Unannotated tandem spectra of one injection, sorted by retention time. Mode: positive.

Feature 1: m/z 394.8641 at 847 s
msms = {
    90.979: 11,
    97.103: 6,
    107.972: 6,
    137.105: 7,
    158.965: 59,
    188.910: 5,
    190.905: 10,
    216.919: 9,
    226.884: 5,
    226.954: 100,
    227.963: 12,
    228.885: 7,
    249.907: 4,
    257.101: 9,
    284.856: 5,
    336.073: 7,
    346.793: 5,
    377.987: 8,
    393.192: 16,
    393.294: 4
}

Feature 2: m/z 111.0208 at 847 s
msms = {
    78.990: 10,
    82.065: 8,
    88.005: 29,
    97.011: 100,
    98.008: 17,
    100.017: 13,
    100.948: 6,
    101.015: 14,
    104.097: 10,
    106.014: 60,
    107.010: 11,
    107.949: 7,
    108.897: 7,
    108.928: 7,
    109.019: 28,
    111.020: 17
}

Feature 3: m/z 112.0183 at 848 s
msms = {
    88.004: 41,
    89.005: 17,
    97.010: 100,
    98.010: 39,
    100.016: 10,
    106.015: 61,
    107.014: 21,
    109.022: 23
}

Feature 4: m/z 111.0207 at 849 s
msms = {
    97.009: 100,
    98.008: 7,
    106.016: 36,
    107.014: 17,
    109.021: 17
}

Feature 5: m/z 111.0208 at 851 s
msms = {
    81.057: 18,
    88.008: 31,
    88.999: 25,
    90.947: 18,
    97.009: 100,
    98.009: 17,
    105.956: 19,
    107.015: 21,
    111.025: 24
}

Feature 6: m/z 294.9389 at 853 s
msms = {
    81.070: 9,
    82.070: 13,
    90.976: 100,
    129.987: 11,
    144.084: 13,
    158.965: 48,
    186.094: 5,
    197.109: 9,
    206.079: 11,
    223.087: 9,
    226.952: 55,
    227.961: 10,
    229.957: 10,
    236.980: 13,
    247.960: 11,
    250.880: 11,
    252.962: 10,
    265.975: 11,
    272.978: 23,
    278.153: 11,
    291.893: 9,
    293.174: 6,
    294.939: 13
}

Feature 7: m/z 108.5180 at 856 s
msms = {
    97.011: 100
}

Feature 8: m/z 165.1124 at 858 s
msms = {
    82.064: 11,
    83.060: 11,
    103.910: 5,
    121.870: 8,
    122.069: 7,
    123.085: 16,
    124.087: 100,
    124.114: 11,
    125.079: 35,
    126.065: 5,
    136.102: 14,
    137.104: 9,
    148.042: 9,
    148.083: 14,
    149.114: 8,
    165.112: 82
}

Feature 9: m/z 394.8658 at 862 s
msms = {
    82.943: 21,
    90.975: 37,
    107.968: 13,
    133.977: 20,
    158.944: 8,
    158.964: 29,
    188.974: 8,
    190.099: 8,
    190.901: 15,
    203.018: 7,
    216.908: 7,
    226.951: 100,
    227.033: 10,
    227.952: 6,
    228.961: 8,
    233.905: 6,
    235.915: 9,
    258.824: 5,
    270.103: 6,
    300.831: 6,
    337.102: 6,
    350.792: 9,
    356.005: 8,
    356.307: 12,
    358.139: 8,
    393.205: 9
}

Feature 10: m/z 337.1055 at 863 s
msms = {
    122.979: 9,
    132.989: 20,
    176.917: 8,
    187.019: 7,
    204.916: 9,
    216.926: 9,
    219.115: 9,
    226.951: 10,
    238.011: 9,
    270.024: 8,
    270.873: 4,
    272.975: 8,
    277.991: 10,
    288.888: 7,
    292.933: 7,
    297.096: 11,
    310.072: 10,
    334.982: 14,
    337.106: 100
}

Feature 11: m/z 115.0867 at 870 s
msms = {
    74.938: 9,
    92.944: 17,
    115.087: 100
}

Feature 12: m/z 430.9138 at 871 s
msms = {
    90.949: 6,
    90.976: 39,
    128.949: 6,
    158.178: 5,
    158.963: 27,
    159.184: 3,
    160.030: 5,
    176.974: 8,
    184.886: 4,
    204.087: 5,
    208.946: 5,
    211.990: 3,
    216.911: 5,
    218.923: 6,
    226.920: 15,
    226.952: 100,
    227.797: 3,
    227.952: 10,
    243.094: 10,
    259.094: 5,
    266.911: 6,
    294.938: 6,
    296.862: 5,
    300.878: 6,
    308.905: 7,
    362.860: 3,
    362.884: 5,
    362.908: 6,
    385.094: 6,
    428.310: 8,
    429.328: 12
}

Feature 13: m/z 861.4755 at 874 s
msms = {
    119.083: 1,
    164.903: 1,
    226.953: 3,
    270.989: 6,
    288.998: 2,
    307.014: 1,
    318.996: 1,
    323.197: 2,
    324.207: 2,
    329.028: 5,
    330.035: 2,
    337.279: 3,
    352.906: 1,
    388.847: 1,
    406.759: 1,
    409.209: 2,
    451.741: 1,
    488.820: 1,
    544.777: 1,
    583.254: 10,
    584.256: 4,
    602.269: 1,
    605.240: 20,
    606.237: 6,
    607.174: 1,
    607.259: 2,
    637.426: 1,
    639.500: 4,
    640.500: 2,
    711.709: 2,
    715.706: 1,
    728.739: 1,
    754.321: 1,
    813.709: 2,
    819.507: 1,
    861.478: 100
}

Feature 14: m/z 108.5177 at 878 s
msms = {
    97.010: 100,
    98.013: 55,
    106.017: 98
}

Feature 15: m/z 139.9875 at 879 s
msms = {
    74.939: 5,
    92.946: 4,
    96.953: 4,
    97.034: 7,
    101.948: 4,
    115.964: 41,
    116.025: 9,
    116.973: 100,
    117.945: 8,
    117.977: 7,
    118.966: 18,
    119.960: 4,
    122.036: 7,
    123.053: 6,
    126.957: 12,
    128.954: 3,
    130.971: 5,
    134.982: 5,
    139.988: 29
}

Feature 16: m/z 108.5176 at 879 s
msms = {
    78.001: 5,
    83.999: 3,
    87.005: 15,
    88.005: 10,
    89.009: 6,
    90.967: 4,
    96.009: 16,
    97.010: 6,
    98.014: 100,
    98.133: 4,
    100.006: 3,
    103.953: 2,
    105.012: 7,
    106.015: 10
}

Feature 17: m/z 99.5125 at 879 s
msms = {
    88.005: 31,
    89.000: 3,
    96.012: 3,
    97.010: 100,
    98.007: 10
}

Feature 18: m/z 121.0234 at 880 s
msms = {
    78.930: 100,
    79.019: 22,
    81.021: 21,
    84.959: 32,
    86.942: 16,
    90.948: 31,
    95.941: 18,
    96.938: 18,
    97.008: 46,
    97.028: 18,
    98.007: 25,
    98.948: 33,
    99.014: 17,
    102.041: 19,
    109.020: 62,
    111.016: 57,
    111.035: 18,
    111.971: 16,
    112.018: 50,
    112.966: 34,
    113.966: 29,
    114.955: 20,
    114.980: 78,
    117.957: 21,
    118.021: 51,
    118.968: 62,
    119.126: 22
}

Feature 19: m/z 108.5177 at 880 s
msms = {
    76.933: 5,
    77.999: 14,
    86.005: 12,
    87.004: 96,
    88.004: 5,
    88.025: 7,
    88.879: 8,
    94.013: 6,
    95.011: 5,
    96.008: 56,
    97.009: 45,
    97.902: 6,
    97.991: 7,
    98.014: 100,
    99.948: 6,
    102.001: 8,
    104.038: 17,
    104.938: 4,
    105.014: 21,
    107.017: 25
}

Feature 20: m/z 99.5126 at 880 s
msms = {
    74.937: 3,
    77.021: 3,
    79.003: 5,
    84.000: 3,
    87.005: 11,
    88.004: 22,
    89.003: 4,
    90.944: 2,
    92.947: 3,
    96.008: 6,
    97.010: 100,
    98.008: 12
}

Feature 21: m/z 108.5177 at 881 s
msms = {
    76.999: 3,
    79.938: 5,
    82.014: 3,
    86.006: 22,
    87.004: 87,
    89.008: 3,
    95.032: 14,
    96.010: 100,
    96.105: 4,
    97.948: 5,
    98.013: 62,
    99.011: 3,
    99.947: 6,
    100.014: 4,
    101.003: 3,
    101.959: 4,
    104.037: 6,
    105.015: 16,
    106.015: 4
}

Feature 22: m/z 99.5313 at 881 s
msms = {
    74.936: 4,
    79.997: 3,
    83.998: 3,
    87.004: 31,
    88.005: 36,
    88.023: 8,
    92.946: 4,
    96.009: 35,
    97.010: 100,
    98.008: 23
}

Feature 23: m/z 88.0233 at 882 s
msms = {
    77.999: 26,
    82.997: 20,
    86.008: 100,
    86.027: 37
}

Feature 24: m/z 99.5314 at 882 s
msms = {
    79.019: 17,
    87.005: 98,
    88.005: 30,
    88.021: 20,
    88.085: 5,
    89.001: 6,
    90.947: 7,
    92.950: 5,
    96.010: 93,
    97.011: 100,
    97.029: 41,
    98.007: 18
}

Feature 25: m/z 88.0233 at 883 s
msms = {
    86.316: 100
}

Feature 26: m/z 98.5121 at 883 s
msms = {
    79.018: 3,
    86.008: 4,
    86.946: 3,
    86.977: 4,
    87.004: 100,
    88.006: 5,
    88.022: 8,
    90.008: 5,
    90.950: 4,
    92.950: 4,
    95.011: 2,
    95.966: 2,
    96.009: 94,
    97.008: 10
}

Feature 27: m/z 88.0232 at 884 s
msms = {
    77.999: 67,
    86.005: 100
}

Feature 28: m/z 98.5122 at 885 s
msms = {
    77.998: 2,
    86.007: 5,
    87.005: 78,
    88.006: 3,
    95.012: 4,
    96.009: 100,
    97.008: 4
}

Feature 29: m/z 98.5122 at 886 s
msms = {
    78.000: 5,
    86.005: 2,
    87.004: 86,
    90.946: 5,
    96.009: 100,
    97.010: 9
}

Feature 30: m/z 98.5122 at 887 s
msms = {
    77.999: 7,
    86.011: 4,
    87.004: 100,
    88.950: 2,
    90.947: 6,
    95.012: 5,
    96.010: 81
}

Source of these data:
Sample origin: Citrus sinensis
MS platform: maXis 4G
Preparation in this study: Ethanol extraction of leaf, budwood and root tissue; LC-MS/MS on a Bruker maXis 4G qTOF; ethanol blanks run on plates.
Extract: ethanol
Material: Budwood
Genotype: rootstock Swingle
Disease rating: 1
Setting: orchard grove
Strain: Hamlin scion
Title: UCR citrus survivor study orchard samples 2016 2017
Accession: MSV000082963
